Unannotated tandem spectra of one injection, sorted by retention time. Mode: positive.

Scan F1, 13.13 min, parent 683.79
Mz 284.66 Int 5
Mz 307.46 Int 3
Mz 308.41 Int 4
Mz 325.40 Int 3
Mz 354.85 Int 5
Mz 356.92 Int 3
Mz 358.38 Int 51
Mz 381.54 Int 30
Mz 418.38 Int 9
Mz 428.77 Int 100

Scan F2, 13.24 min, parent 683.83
Mz 238.53 Int 5
Mz 268.65 Int 5
Mz 325.31 Int 5
Mz 354.89 Int 7
Mz 358.52 Int 60
Mz 365.45 Int 7
Mz 367.47 Int 4
Mz 381.32 Int 38
Mz 428.78 Int 100
Mz 488.91 Int 4

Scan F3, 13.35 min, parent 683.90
Mz 226.51 Int 3
Mz 284.82 Int 6
Mz 341.62 Int 5
Mz 354.83 Int 8
Mz 357.61 Int 7
Mz 358.48 Int 51
Mz 364.87 Int 4
Mz 380.79 Int 10
Mz 381.61 Int 23
Mz 428.75 Int 100

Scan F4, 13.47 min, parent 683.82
Mz 268.90 Int 4
Mz 284.86 Int 4
Mz 294.07 Int 4
Mz 325.08 Int 10
Mz 354.69 Int 11
Mz 358.50 Int 57
Mz 380.41 Int 5
Mz 381.31 Int 34
Mz 428.78 Int 100
Mz 444.60 Int 5

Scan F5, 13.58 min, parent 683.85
Mz 284.67 Int 4
Mz 307.28 Int 8
Mz 325.32 Int 5
Mz 354.78 Int 14
Mz 357.86 Int 8
Mz 358.52 Int 32
Mz 380.93 Int 7
Mz 381.55 Int 17
Mz 400.00 Int 3
Mz 428.75 Int 100

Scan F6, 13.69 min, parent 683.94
Mz 238.44 Int 4
Mz 307.47 Int 4
Mz 354.81 Int 18
Mz 358.55 Int 62
Mz 365.14 Int 7
Mz 381.48 Int 32
Mz 382.57 Int 3
Mz 428.75 Int 100
Mz 488.95 Int 3

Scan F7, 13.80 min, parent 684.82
Mz 284.77 Int 5
Mz 342.57 Int 4
Mz 354.82 Int 10
Mz 357.83 Int 5
Mz 358.54 Int 47
Mz 359.49 Int 7
Mz 381.41 Int 43
Mz 382.51 Int 5
Mz 428.78 Int 100
Mz 429.86 Int 22

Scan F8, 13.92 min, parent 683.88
Mz 307.61 Int 4
Mz 309.11 Int 4
Mz 354.90 Int 15
Mz 358.52 Int 38
Mz 372.49 Int 3
Mz 381.49 Int 32
Mz 390.30 Int 3
Mz 428.79 Int 100
Mz 446.20 Int 3
Mz 665.21 Int 3

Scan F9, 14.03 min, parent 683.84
Mz 282.59 Int 5
Mz 284.88 Int 4
Mz 298.73 Int 4
Mz 335.02 Int 3
Mz 354.78 Int 15
Mz 357.83 Int 9
Mz 358.59 Int 61
Mz 365.60 Int 4
Mz 381.43 Int 45
Mz 428.76 Int 100

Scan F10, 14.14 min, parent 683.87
Mz 238.51 Int 5
Mz 268.75 Int 5
Mz 284.64 Int 8
Mz 298.48 Int 5
Mz 342.36 Int 6
Mz 354.89 Int 10
Mz 358.46 Int 38
Mz 363.62 Int 7
Mz 381.49 Int 26
Mz 428.82 Int 100

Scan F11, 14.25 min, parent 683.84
Mz 268.61 Int 6
Mz 298.53 Int 13
Mz 325.18 Int 6
Mz 354.82 Int 22
Mz 358.32 Int 75
Mz 364.94 Int 9
Mz 381.46 Int 53
Mz 398.31 Int 6
Mz 428.76 Int 100
Mz 487.66 Int 6

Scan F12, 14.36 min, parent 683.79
Mz 224.67 Int 7
Mz 247.54 Int 7
Mz 301.62 Int 3
Mz 321.65 Int 4
Mz 354.75 Int 8
Mz 358.53 Int 30
Mz 372.55 Int 4
Mz 381.39 Int 41
Mz 428.81 Int 100
Mz 493.17 Int 3

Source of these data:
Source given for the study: six distinct collections of cyanobacteria
Mass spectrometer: LCQ Classic
Preparation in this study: Cyanobacterial extracts fractionated into nine fractions by polarity; LC-MS/MS on an LCQ Classic.
Fraction: D
Study: Molecular networking as a dereplication strategy-Figure 3
Repository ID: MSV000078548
